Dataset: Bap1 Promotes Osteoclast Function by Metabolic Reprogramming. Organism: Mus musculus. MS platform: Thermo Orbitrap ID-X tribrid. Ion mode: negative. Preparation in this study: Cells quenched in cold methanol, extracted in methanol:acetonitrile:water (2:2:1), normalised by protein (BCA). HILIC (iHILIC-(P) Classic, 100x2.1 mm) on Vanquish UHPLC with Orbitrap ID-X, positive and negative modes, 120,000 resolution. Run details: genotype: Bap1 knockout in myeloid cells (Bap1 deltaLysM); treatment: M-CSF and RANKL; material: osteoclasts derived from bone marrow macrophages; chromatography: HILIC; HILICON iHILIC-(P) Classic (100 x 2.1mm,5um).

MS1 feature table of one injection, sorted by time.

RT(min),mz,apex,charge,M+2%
11.93,620.786,7.7e3,-,-
11.93,514.815,7.6e3,-,-
11.93,578.767,7.5e3,-,-
11.93,368.920,7.2e3,-,-
11.93,293.899,6.8e3,-,-
11.93,260.937,6.5e3,-,-
11.93,384.893,6.5e3,-,-
11.93,253.906,5.3e3,-,-
11.93,264.934,5.2e3,-,-
11.93,328.907,4.4e3,-,-
11.93,474.886,4.4e3,-,-
11.93,246.910,4.4e3,-,-
11.93,340.859,4.4e3,-,-
11.93,372.878,3.7e3,-,-
11.93,380.853,2.1e3,-,-
11.93,434.832,1.9e3,-,-
11.95,382.818,3.3e4,-,-
11.95,272.901,1.8e4,-,-
11.95,244.932,1.7e4,-,-
11.95,266.914,1.5e4,-,-
11.95,554.756,1.5e4,-,-
11.95,358.856,1.4e4,-,-
11.95,206.929,1.4e4,-,-
11.95,448.849,1.3e4,-,-
11.95,173.497,1.2e4,-,-
11.95,488.780,1.1e4,-,-
11.95,488.784,9.9e3,-,-
11.95,274.887,9.2e3,-,-
11.95,180.932,9.0e3,-,-
11.95,200.942,8.9e3,-,-
11.95,464.823,8.5e3,-,-
11.95,660.721,8.1e3,-,-
11.95,516.801,7.9e3,-,-
11.95,300.872,7.3e3,-,-
11.95,352.867,7.2e3,-,-
11.95,198.963,6.8e3,-,-
11.95,530.789,6.7e3,-,-
11.95,379.835,6.6e3,-,-
11.95,532.769,6.1e3,-,-
11.95,384.815,6.0e3,-,-
11.95,242.953,5.9e3,-,-
11.95,262.955,5.6e3,-,-
11.95,182.936,5.4e3,-,-
11.95,234.894,5.3e3,-,-
11.95,218.927,4.5e3,-,-
11.95,426.827,4.4e3,-,-
11.95,328.867,4.4e3,-,-
11.95,676.695,4.1e3,-,-
11.95,179.968,3.9e3,-,-
11.95,654.711,3.7e3,-,-
11.95,318.921,3.5e3,-,-
11.95,182.968,3.4e3,-,-
11.95,424.887,3.4e3,-,-
11.95,570.788,3.0e3,-,-
11.95,474.809,3.0e3,-,-
11.95,285.932,2.2e3,-,-
11.98,432.818,3.4e4,1,16
11.98,382.818,3.1e4,-,-
11.98,448.791,3.0e4,1,22
11.98,166.936,2.7e4,-,-
11.98,448.787,2.7e4,1,24
11.98,304.869,2.2e4,-,-
11.98,236.919,1.5e4,-,-
11.98,320.843,1.3e4,-,-
11.98,196.983,1.3e4,-,-
11.98,554.749,1.2e4,-,-
11.98,282.888,1.2e4,-,-
11.98,440.804,1.2e4,1,-
11.98,163.937,9.9e3,-,-
11.98,532.775,9.9e3,-,-
11.98,288.875,9.4e3,-,-
11.98,156.991,9.3e3,-,-
11.98,139.975,9.1e3,-,-
11.98,304.888,7.0e3,-,-
11.98,344.880,6.6e3,-,-
11.98,548.750,5.5e3,-,-
11.98,290.861,5.0e3,-,-
11.98,160.954,4.6e3,-,-
11.98,548.742,4.4e3,-,-
11.98,594.740,4.3e3,-,-
11.98,142.975,3.8e3,-,-
11.98,156.913,3.8e3,-,-
11.98,546.763,3.8e3,-,-
11.98,325.867,3.5e3,-,-
11.98,384.895,3.4e3,-,-
11.98,782.657,3.3e3,-,-
11.98,344.840,2.5e3,-,-
11.98,134.926,2.5e3,-,-
11.98,652.735,2.0e3,-,-
12.01,260.906,1.7e4,-,-
12.01,398.792,1.6e4,-,-
12.01,278.852,1.5e4,-,-
12.01,464.766,1.3e4,-,-
12.01,464.761,1.3e4,-,-
12.01,344.823,1.2e4,-,-
12.01,424.831,1.1e4,-,-
12.01,162.954,1.0e4,-,-
12.01,187.934,7.8e3,-,-
12.01,196.906,7.8e3,-,-
12.01,292.827,7.6e3,-,-
12.01,570.730,7.6e3,-,-
12.01,440.800,7.4e3,1,-
12.01,546.770,7.1e3,-,-
12.01,504.759,6.5e3,-,-
12.01,570.722,5.8e3,-,-
12.01,160.945,5.5e3,-,-
12.01,285.875,5.0e3,-,-
12.01,466.764,4.9e3,-,-
12.01,222.903,4.2e3,-,-
12.01,586.705,4.2e3,-,-
12.01,480.735,3.9e3,-,-
12.01,400.792,3.8e3,-,-
12.01,360.797,3.7e3,-,-
12.01,374.829,3.5e3,-,-
12.01,456.778,3.3e3,-,-
12.01,480.792,3.1e3,-,-
12.01,564.715,3.0e3,-,-
12.01,692.670,2.8e3,-,-
12.04,154.915,2.7e4,-,-
12.04,358.798,1.7e4,-,-
12.04,318.864,1.6e4,-,-
12.04,160.952,8.4e3,-,-
12.04,160.953,7.8e3,-,-
12.04,480.740,5.1e3,-,-
12.04,336.817,4.7e3,-,-
12.04,322.841,4.5e3,-,-
12.04,222.891,3.3e3,-,-
12.04,141.955,3.2e3,-,-
12.04,564.723,3.2e3,-,-
12.04,400.788,3.2e3,-,-
12.04,294.825,3.1e3,-,-
12.04,304.848,2.9e3,-,-
12.04,420.800,2.8e3,-,-
12.04,374.773,2.6e3,-,-
12.04,220.893,2.6e3,-,-
12.04,182.926,2.2e3,-,-
12.07,196.926,2.5e4,-,-
12.07,238.859,2.0e4,-,-
12.07,210.882,6.9e3,-,-
12.07,74.968,5.4e3,-,-
12.07,198.924,4.7e3,-,-
12.07,374.832,3.8e3,-,-
12.07,262.904,2.8e3,-,-
12.07,242.895,2.3e3,-,-
12.07,320.862,2.2e3,-,-
12.07,410.813,2.2e3,-,-
12.07,334.839,2.1e3,-,-
12.07,216.916,1.9e3,-,-
12.10,72.971,3.8e3,-,-
12.10,250.869,1.8e3,-,-
12.13,91.023,3.1e3,-,-
12.13,414.767,1.8e3,-,-
12.16,276.854,1.9e4,-,-
12.16,89.025,1.3e4,-,-
12.16,318.865,3.4e3,-,-
12.19,88.041,1.8e4,-,-
12.19,116.963,2.6e3,-,-
12.19,118.041,2.5e3,-,-
12.23,296.895,1.7e3,-,-
12.26,310.890,1.3e3,-,-
12.26,119.035,1.2e3,-,-
12.26,132.868,1.2e3,-,-
12.29,123.902,1.7e4,-,-
12.29,141.021,3.3e3,-,-
12.29,214.911,2.7e3,-,-
12.32,93.009,3.7e4,-,-
12.32,478.770,1.3e3,-,-
12.35,91.030,1.1e4,-,-
12.35,96.977,5.3e3,-,-
12.35,93.019,4.6e3,-,-
12.35,78.959,3.2e3,-,-
12.35,122.036,1.8e3,-,-
12.35,133.052,1.7e3,-,-
12.35,99.009,1.3e3,-,-
12.35,94.001,1.3e3,-,-
12.39,91.040,1.1e4,-,-
12.39,94.993,8.7e3,-,-
12.39,396.825,1.3e3,-,-
12.39,462.797,1.2e3,-,-
12.39,232.925,1.2e3,-,-
12.42,99.006,9.0e3,-,-
12.42,340.859,1.6e3,-,-
12.45,86.975,6.5e3,-,-
12.48,83.025,3.0e4,-,-
12.48,130.087,1.7e4,-,-
12.48,92.022,7.1e3,-,-
12.48,172.063,2.4e3,-,-
12.48,432.840,2.3e3,-,-
12.48,410.859,2.3e3,-,-
12.48,294.904,1.5e3,-,-
12.48,109.029,1.4e3,-,-
12.48,380.851,1.3e3,-,-
12.48,146.036,1.3e3,-,-
12.48,448.815,1.1e3,-,-
12.52,174.952,1.8e3,-,-
12.52,147.030,1.6e3,-,-
12.52,388.877,1.3e3,-,-
12.52,446.824,1.1e3,-,-
12.55,228.932,4.0e3,-,-
12.58,116.035,1.1e4,-,-
